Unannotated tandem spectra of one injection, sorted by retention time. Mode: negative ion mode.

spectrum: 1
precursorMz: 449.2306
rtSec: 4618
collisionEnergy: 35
mz: [153.0572,170.9190,225.0608,226.9868,278.3270,280.3063,301.2605,302.7399,405.2444,412.0129,414.4514,420.9526,431.2832,432.3171]
intensity: [100,10,4,6,4,7,2,2,4,4,4,2,16,2]

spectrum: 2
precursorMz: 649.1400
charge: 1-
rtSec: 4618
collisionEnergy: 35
mz: [186.9620,389.3458,463.4825,519.2565,536.7966,562.0443,590.7083,603.5060,604.3270,606.3498,613.4131,620.7514,631.8149,632.4804]
intensity: [4,4,12,10,6,5,10,5,5,100,4,7,22,15]

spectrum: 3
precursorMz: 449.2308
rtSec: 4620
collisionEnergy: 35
mz: [152.9203,171.1593,227.1409,266.2055,266.9287,279.1172,280.0319,294.1214,403.2728,431.2022]
intensity: [100,5,3,3,2,3,3,2,9,4]

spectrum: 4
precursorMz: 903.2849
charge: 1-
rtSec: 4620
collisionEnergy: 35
mz: [308.1273,336.1555,351.2427,426.4281,428.3589,679.3627,727.4630,811.9532,831.2515,842.4112,843.7209,863.1826,866.3081,880.5671]
intensity: [13,29,100,8,7,6,9,7,12,7,11,6,6,13]

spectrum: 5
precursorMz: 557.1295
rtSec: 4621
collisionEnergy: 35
mz: [240.1917,426.2277,489.2343,513.1300,539.0933]
intensity: [2,2,2,100,17]

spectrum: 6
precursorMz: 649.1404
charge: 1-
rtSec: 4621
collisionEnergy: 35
mz: [189.0902,217.1398,348.7191,581.6161,585.0576,587.0296,590.5373,595.6757,603.8079,604.4835,605.2531,606.2573,631.4229,632.5356]
intensity: [6,5,11,16,7,7,10,12,10,27,10,100,53,18]

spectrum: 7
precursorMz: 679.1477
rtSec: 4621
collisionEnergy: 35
mz: [281.0833,286.2504,351.2714,547.7689,559.6614,563.1721,605.3935,633.1465,635.2735,640.3106,641.0886,646.0971,647.5754,660.8539]
intensity: [3,2,3,2,2,7,3,3,100,2,3,3,2,6]

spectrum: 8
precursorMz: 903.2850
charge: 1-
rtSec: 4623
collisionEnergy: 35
mz: [279.0743,308.0100,320.7654,336.2040,351.2771,369.4248,567.3264,735.2639,817.4350,829.4741,841.8348,884.6563,885.4661,886.3300]
intensity: [8,3,10,13,100,4,3,10,10,13,5,23,15,7]

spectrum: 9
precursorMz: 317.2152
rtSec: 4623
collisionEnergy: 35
mz: [299.3721,301.2258]
intensity: [100,3]

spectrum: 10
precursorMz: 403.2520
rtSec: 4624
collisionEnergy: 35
mz: [229.1583,241.2826,271.3049,331.3379,335.0392,339.4002,341.2705,357.2313,358.0390,367.1725,375.2644,384.3059,385.2271,387.2029]
intensity: [5,4,5,4,2,65,10,100,3,9,2,10,25,7]

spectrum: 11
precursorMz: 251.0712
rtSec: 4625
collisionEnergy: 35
mz: [101.1124,146.1696,149.0093,164.9281,178.1552,181.1142,189.8078,191.0397,194.9723,207.0651,208.0889,222.0600,223.2113,224.2849]
intensity: [6,9,26,9,5,17,5,13,5,100,16,26,65,25]

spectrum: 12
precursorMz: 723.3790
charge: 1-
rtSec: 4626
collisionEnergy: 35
mz: [277.2287,361.2416,397.2148,598.4663,622.7767,624.0884,639.2382,650.3435,651.6087,661.2172,677.2197,679.0157,687.4738,705.7849]
intensity: [5,5,8,4,5,4,4,5,4,7,100,15,10,6]

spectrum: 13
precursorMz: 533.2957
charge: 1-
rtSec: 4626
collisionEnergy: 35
mz: [251.2258,253.0656,393.1016,435.2235,448.5264,449.4355,455.2996,486.5350,487.2442,489.2818,497.0513,506.4357,515.6055,519.1846]
intensity: [73,27,5,5,3,5,4,12,100,8,7,12,9,5]

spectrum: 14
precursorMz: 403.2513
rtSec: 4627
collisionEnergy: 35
mz: [205.0038,238.0893,289.0923,325.2497,335.1668,339.3301,357.1378,357.8119,359.1588,367.3942,374.7948,384.1631,385.3761,387.3961]
intensity: [5,4,4,5,5,76,100,4,5,5,7,3,41,14]

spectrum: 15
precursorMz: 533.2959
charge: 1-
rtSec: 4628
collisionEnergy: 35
mz: [251.1827,253.1975,365.3539,375.4446,487.2070,498.2435,515.2933,516.3046]
intensity: [43,8,4,3,100,2,5,2]

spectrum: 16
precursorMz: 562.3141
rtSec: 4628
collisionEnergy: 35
mz: [269.0549,431.3122,502.3764,516.0550]
intensity: [26,6,100,3]

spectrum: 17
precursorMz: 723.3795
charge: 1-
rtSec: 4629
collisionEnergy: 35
mz: [397.2333,537.0125,639.3005,661.2290,677.2410,679.6038,704.2595,705.2429,705.8497]
intensity: [11,4,3,3,100,3,5,3,4]

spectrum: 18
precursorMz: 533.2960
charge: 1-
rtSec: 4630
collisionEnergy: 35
mz: [251.2065,253.1418,487.1699,515.2549]
intensity: [67,9,100,3]

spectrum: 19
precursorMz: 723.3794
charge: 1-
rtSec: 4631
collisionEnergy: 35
mz: [397.2726,415.3674,677.3175,705.0179,714.1501]
intensity: [6,4,100,8,2]

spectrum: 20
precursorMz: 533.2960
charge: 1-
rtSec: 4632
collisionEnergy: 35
mz: [251.1671,252.1824,253.2339,254.0435,487.1600,488.1309,488.7769,502.4622,515.7137]
intensity: [17,39,7,6,10,100,2,2,4]

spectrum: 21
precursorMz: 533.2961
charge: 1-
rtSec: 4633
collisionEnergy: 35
mz: [251.2345,252.2261,253.2222,254.0259,487.0901,488.1863,518.4204]
intensity: [33,42,3,4,4,100,2]

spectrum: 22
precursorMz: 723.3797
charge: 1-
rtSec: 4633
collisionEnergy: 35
mz: [242.9478,295.2886,397.2141,415.2526,455.4274,457.5254,662.7257,664.5660,677.2764,678.3372,687.9958,705.6072,706.9496]
intensity: [5,3,6,3,2,2,2,4,100,64,2,9,4]

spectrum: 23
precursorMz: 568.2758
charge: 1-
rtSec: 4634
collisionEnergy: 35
mz: [241.1377,282.2887,284.9435,355.1371,356.0523,412.3063,505.3958,506.2676,522.5025,525.3705,532.2245,534.6131,537.6671,550.3447]
intensity: [3,5,8,6,6,4,100,8,23,5,9,5,6,17]

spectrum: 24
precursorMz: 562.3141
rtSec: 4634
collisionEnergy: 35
mz: [269.1213,277.2262,311.1080,413.1893,431.1923,443.1425,502.3803,516.4191,526.1072]
intensity: [97,2,5,2,14,3,100,6,4]

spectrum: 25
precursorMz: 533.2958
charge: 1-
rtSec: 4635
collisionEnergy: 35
mz: [251.2101,252.3046,253.1345,254.0542,488.0783]
intensity: [27,42,6,3,100]

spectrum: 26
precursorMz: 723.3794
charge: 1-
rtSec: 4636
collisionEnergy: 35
mz: [383.1483,396.7882,397.4673,398.2649,475.3217,649.7899,662.5162,664.5776,677.2632,678.3704,679.6818,695.5133,705.4064,706.3371]
intensity: [3,5,10,9,4,4,3,20,88,100,3,4,5,5]

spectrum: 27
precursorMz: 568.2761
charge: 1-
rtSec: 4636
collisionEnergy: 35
mz: [172.1246,394.2549,399.1709,420.1229,471.4076,480.3343,494.9516,505.3978,506.4626,522.2237,532.1454,540.2988,547.2962,549.6978]
intensity: [13,16,28,11,11,17,12,100,15,31,17,17,11,43]

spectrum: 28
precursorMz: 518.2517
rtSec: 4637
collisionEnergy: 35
mz: [152.9627,426.3771,431.2861]
intensity: [8,3,100]

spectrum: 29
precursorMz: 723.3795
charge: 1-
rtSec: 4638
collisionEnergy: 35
mz: [397.2252,664.5161,677.2538,678.3521]
intensity: [11,5,100,34]

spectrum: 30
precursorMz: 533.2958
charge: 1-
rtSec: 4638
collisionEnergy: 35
mz: [153.0203,251.1977,252.2527,253.1614,255.1032,307.3832,449.3345,451.1287,479.2407,487.1913,488.5444,489.2949,507.0109,517.2016]
intensity: [4,19,22,31,6,4,29,4,3,14,47,100,3,19]

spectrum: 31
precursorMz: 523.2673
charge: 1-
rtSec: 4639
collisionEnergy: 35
mz: [184.8587,277.1947,295.2857,319.3756,415.4898,431.4039,461.3879,479.2656,482.5639,487.1541,491.2072,495.7170,505.1865,505.9367]
intensity: [7,26,100,23,9,10,8,10,17,19,32,16,61,7]

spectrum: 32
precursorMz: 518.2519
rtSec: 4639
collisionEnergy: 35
mz: [153.0418,431.3486]
intensity: [9,100]

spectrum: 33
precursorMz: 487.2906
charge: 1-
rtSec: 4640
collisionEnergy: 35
mz: [251.2975,253.1455]
intensity: [100,8]

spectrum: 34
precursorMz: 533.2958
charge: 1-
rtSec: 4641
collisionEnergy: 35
mz: [152.9998,162.1301,252.1825,253.2511,255.1327,291.2629,449.2538,461.3604,487.4758,488.2886,489.1960,503.4396,517.3200]
intensity: [6,2,29,23,6,2,34,2,7,25,100,2,22]

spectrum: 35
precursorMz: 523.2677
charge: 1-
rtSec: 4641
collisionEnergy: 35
mz: [277.0288,294.3558,295.3408,309.1701,321.2417,388.4580,411.3879,423.9579,437.3328,443.4710,450.4579,479.1894,487.0906,505.4832]
intensity: [11,9,100,4,11,5,5,5,4,6,4,6,4,44]

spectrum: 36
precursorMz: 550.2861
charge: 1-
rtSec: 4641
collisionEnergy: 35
mz: [186.9268,202.0118,219.7466,261.1007,315.2936,335.9072,403.1375,432.3206,454.3287,478.5445,490.2971,504.4504,532.4156,541.5569]
intensity: [30,17,39,15,16,46,69,21,34,30,100,58,41,45]

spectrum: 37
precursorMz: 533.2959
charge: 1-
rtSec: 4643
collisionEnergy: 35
mz: [235.1444,251.2091,252.2209,253.2366,253.9555,255.1328,295.2322,337.9125,449.3072,487.0451,488.1445,489.1449,489.7855,517.4698]
intensity: [5,32,30,24,2,4,4,2,22,7,11,100,3,14]

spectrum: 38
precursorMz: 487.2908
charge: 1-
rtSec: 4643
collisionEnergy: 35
mz: [235.0897,251.3003,253.1643]
intensity: [3,100,11]

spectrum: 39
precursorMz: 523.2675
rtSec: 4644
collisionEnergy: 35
mz: [234.8383,277.2657,295.3491,361.3284,393.3083,407.4336,431.2676,433.6634,437.2841,479.3869,487.3784,489.2370,503.6545,505.3344]
intensity: [22,40,100,45,18,28,40,58,48,84,76,41,44,70]

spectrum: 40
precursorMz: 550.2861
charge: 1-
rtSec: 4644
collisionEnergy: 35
mz: [219.8769,290.1953,349.4232,381.2407,454.0857,454.7298,470.4791,475.6945,490.2468,504.2303,506.5377,520.4487,532.6225,533.6224]
intensity: [21,14,11,15,38,17,32,15,100,8,13,9,26,16]

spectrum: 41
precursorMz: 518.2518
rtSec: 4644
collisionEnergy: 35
mz: [152.9698,431.2594]
intensity: [12,100]

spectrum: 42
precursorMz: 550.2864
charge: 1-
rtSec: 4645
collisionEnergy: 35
mz: [253.2229,312.7032,449.1140,454.4198,474.5462,476.5216,486.4505,490.3256,506.3705,514.5886,518.3997,522.3743,529.0202,532.4377]
intensity: [6,14,12,29,5,8,7,100,68,22,4,5,18,31]

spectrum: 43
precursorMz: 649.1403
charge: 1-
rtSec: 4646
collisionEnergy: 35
mz: [354.9265,362.3387,416.4229,448.5370,465.2293,521.4501,565.3383,577.2687,603.1911,603.8189,605.2550,613.3057,617.3854,631.5526]
intensity: [5,5,3,3,4,3,7,6,11,3,100,5,3,5]

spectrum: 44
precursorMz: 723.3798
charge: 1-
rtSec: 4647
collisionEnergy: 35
mz: [327.2856,381.1566,426.9984,473.1738,634.9713,637.1191,664.6475,665.4451,677.2980,678.2592,679.2520,681.3663,706.5069,707.3821]
intensity: [9,12,5,8,5,7,16,8,27,56,100,15,16,37]

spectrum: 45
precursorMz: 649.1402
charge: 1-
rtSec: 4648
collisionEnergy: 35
mz: [197.1531,448.4421,519.3918,564.9992,569.9091,589.0223,601.2570,602.8385,605.2320,630.5010,631.3887]
intensity: [3,2,2,2,3,15,2,3,100,7,3]

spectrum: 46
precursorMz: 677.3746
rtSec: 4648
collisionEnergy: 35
mz: [235.0928,286.9369,305.1807,379.1166,397.1651,415.2364,439.3486,659.2355]
intensity: [8,5,9,3,100,45,3,4]

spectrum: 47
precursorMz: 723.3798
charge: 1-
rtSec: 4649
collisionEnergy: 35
mz: [381.9902,398.2083,445.4043,553.2028,583.3606,633.4941,664.4128,665.5828,677.0765,678.2795,679.3343,681.1808,697.5714,707.4273]
intensity: [11,9,11,11,8,13,17,28,8,100,99,10,8,81]

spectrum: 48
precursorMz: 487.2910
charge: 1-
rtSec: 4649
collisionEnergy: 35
mz: [235.1765,251.2171,252.2281,253.1155,382.6637,425.1238,444.0966,452.1064]
intensity: [3,91,100,11,3,3,4,5]

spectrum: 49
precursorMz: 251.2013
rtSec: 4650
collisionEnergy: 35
mz: [107.0914,137.0583,145.9671,162.9399,178.9928,194.1623,204.0174,207.2469,208.1061,222.0619,223.1421,224.0919,231.2309,233.2793]
intensity: [6,4,13,10,5,6,7,51,20,22,31,8,10,100]

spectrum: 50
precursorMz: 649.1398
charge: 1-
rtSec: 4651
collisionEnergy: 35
mz: [249.0850,327.2981,550.9757,563.3720,579.2844,601.8248,605.3442,631.2047]
intensity: [5,5,3,2,3,3,100,5]

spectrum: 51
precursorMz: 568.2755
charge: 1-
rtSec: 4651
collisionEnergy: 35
mz: [291.3323,379.3191,462.4738,472.5278,478.7133,480.2370,484.4114,489.5498,505.4825,508.2614,522.0774,524.4461,549.4349,550.4745]
intensity: [4,3,5,4,7,3,4,5,100,12,24,23,4,21]

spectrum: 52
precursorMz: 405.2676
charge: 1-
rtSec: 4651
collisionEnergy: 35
mz: [341.3276,359.2030,377.2635,387.3462]
intensity: [22,100,6,18]

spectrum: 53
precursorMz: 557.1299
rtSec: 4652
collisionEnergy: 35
mz: [304.0892,312.1686,336.2604,341.4093,347.0639,349.1799,427.2742,433.4938,439.2362,471.3348,485.0919,510.2287,513.1747]
intensity: [3,4,2,3,2,5,3,2,3,3,2,5,100]

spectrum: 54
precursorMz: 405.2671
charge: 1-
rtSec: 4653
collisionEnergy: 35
mz: [332.9144,341.3072,359.2546,361.0583,377.2286,387.3011,388.4427]
intensity: [3,24,100,2,3,18,2]

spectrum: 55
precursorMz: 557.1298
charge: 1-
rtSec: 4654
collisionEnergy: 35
mz: [188.9515,327.1573,384.3379,471.2925,494.6754,512.7383,513.3630,538.9078]
intensity: [2,2,3,3,4,22,100,5]

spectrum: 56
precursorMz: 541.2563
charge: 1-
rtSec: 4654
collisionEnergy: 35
mz: [205.1781,289.8062,385.1983,424.1260,425.0562,427.4240,457.6534,481.3754,485.1439,494.5402,495.4573,497.0877,505.4949,523.3428]
intensity: [4,3,4,3,3,4,4,8,4,10,35,2,100,18]

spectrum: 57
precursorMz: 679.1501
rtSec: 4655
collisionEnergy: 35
mz: [253.1615,397.1831,398.1511,399.4894,415.2524,463.3256,595.0810,604.9386,632.4537,633.3708,635.2916,642.8752,646.3978,661.4756]
intensity: [3,12,4,3,3,4,5,3,4,4,100,6,5,6]

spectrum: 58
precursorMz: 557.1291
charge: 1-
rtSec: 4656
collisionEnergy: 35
mz: [287.2547,349.3341,510.3571,513.2625,519.4388,521.8035,538.5811,539.5721]
intensity: [2,5,7,100,4,2,2,20]

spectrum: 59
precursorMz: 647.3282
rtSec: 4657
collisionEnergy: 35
mz: [277.2716,469.1317,561.1966,563.1631,573.0659,579.3026,584.0904,587.7869,601.2187,629.2067]
intensity: [3,2,5,6,2,3,2,4,100,11]

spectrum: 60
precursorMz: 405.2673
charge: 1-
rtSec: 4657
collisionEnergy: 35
mz: [341.3102,359.1848,361.2457,387.2746]
intensity: [36,100,5,26]

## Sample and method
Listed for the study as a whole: Petroselinum crispum, blank sample
Mass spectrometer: LTQ-FT (Thermo Fisher Scientific)
This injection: cultivar: Paramount; organism: Petroselinum crispum; treatment: cultivation shelf grown, 34S labeled; tissue: shoot
Title: LC-MS analysis of parsley
